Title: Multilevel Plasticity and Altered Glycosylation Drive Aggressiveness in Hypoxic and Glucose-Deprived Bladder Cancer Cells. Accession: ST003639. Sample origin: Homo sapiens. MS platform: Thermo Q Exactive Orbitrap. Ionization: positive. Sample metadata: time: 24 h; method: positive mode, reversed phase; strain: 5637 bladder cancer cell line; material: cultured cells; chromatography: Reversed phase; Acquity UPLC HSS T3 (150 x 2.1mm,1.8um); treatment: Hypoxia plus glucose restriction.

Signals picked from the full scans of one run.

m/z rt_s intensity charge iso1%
241.068 202 1.4e5 - -
219.113 202 7.2e4 - -
131.086 202 7.0e4 - -
156.984 202 6.9e4 - -
189.110 202 5.7e4 - -
309.227 204 2.0e5 - -
528.499 204 1.0e5 - -
183.138 204 9.8e4 - -
123.055 204 6.9e4 - -
257.042 204 6.8e4 - -
247.206 204 5.3e4 - -
259.016 205 1.7e5 - -
218.952 205 1.2e5 - -
243.044 205 8.6e4 - -
202.017 205 7.9e4 - -
199.988 205 7.1e4 - -
164.126 205 6.9e4 - -
159.117 205 6.2e4 - -
217.990 206 1.4e5 - -
136.038 206 1.4e5 - -
162.949 206 1.0e5 - -
141.914 206 7.2e4 - -
89.485 206 6.0e4 - -
135.979 207 2.5e5 - -
136.005 207 1.5e5 - -
245.948 207 1.2e5 - -
142.994 207 1.2e5 - -
141.127 207 6.7e4 - -
149.953 207 6.0e4 - -
110.105 208 1.0e5 - -
99.513 208 9.6e4 - -
91.055 208 8.9e4 - -
162.091 208 8.5e4 - -
462.146 208 6.9e4 - -
183.078 210 1.5e5 - -
273.054 210 1.5e5 - -
162.974 210 7.3e4 - -
225.110 210 6.6e4 - -
289.027 211 2.7e5 - -
236.050 211 1.5e5 - -
248.000 211 1.3e5 - -
153.054 211 1.1e5 - -
141.037 211 1.1e5 - -
98.515 211 1.1e5 - -
249.939 211 8.8e4 - -
108.045 211 6.0e4 - -
164.115 211 6.0e4 - -
198.004 212 3.0e5 - -
136.063 212 2.5e5 - -
113.997 212 1.5e5 - -
155.043 212 1.2e5 - -
143.085 212 1.2e5 - -
99.045 212 8.1e4 - -
195.174 212 7.6e4 - -
171.102 212 6.6e4 - -
318.118 212 6.5e4 - -
143.035 212 6.5e4 - -
165.051 212 6.2e4 - -
179.064 213 3.0e5 - -
169.086 213 1.1e5 - -
98.539 213 8.3e4 - -
71.941 213 6.3e4 - -
203.059 215 6.9e4 - -
93.070 215 5.8e4 - -
181.086 216 2.4e5 - -
149.060 216 2.2e5 - -
113.932 216 1.9e5 - -
151.047 216 1.6e5 - -
159.033 216 1.5e5 - -
233.078 216 1.0e5 - -
109.011 216 7.8e4 - -
445.120 216 7.6e4 - -
101.985 216 7.4e4 - -
610.183 216 7.2e4 - -
157.974 216 7.0e4 - -
244.227 217 1.8e5 - -
197.117 217 6.5e4 - -
272.997 217 6.4e4 - -
149.030 217 6.0e4 - -
223.097 218 9.7e4 - -
249.185 218 8.4e4 - -
215.164 218 6.4e4 - -
127.047 220 6.1e4 - -
117.091 220 6.1e4 - -
140.488 221 7.7e4 - -
121.029 222 1.8e5 - -
195.102 222 1.1e5 - -
268.063 222 1.1e5 - -
143.045 222 9.9e4 - -
146.039 222 7.9e4 - -
156.994 222 6.3e4 - -
145.044 222 6.1e4 - -
221.017 223 1.7e5 - -
289.927 223 7.5e4 - -
181.170 225 2.2e5 - -
309.948 225 8.7e4 - -
240.048 225 7.2e4 - -
199.029 225 7.2e4 - -
347.868 225 6.9e4 - -
131.086 225 6.5e4 - -
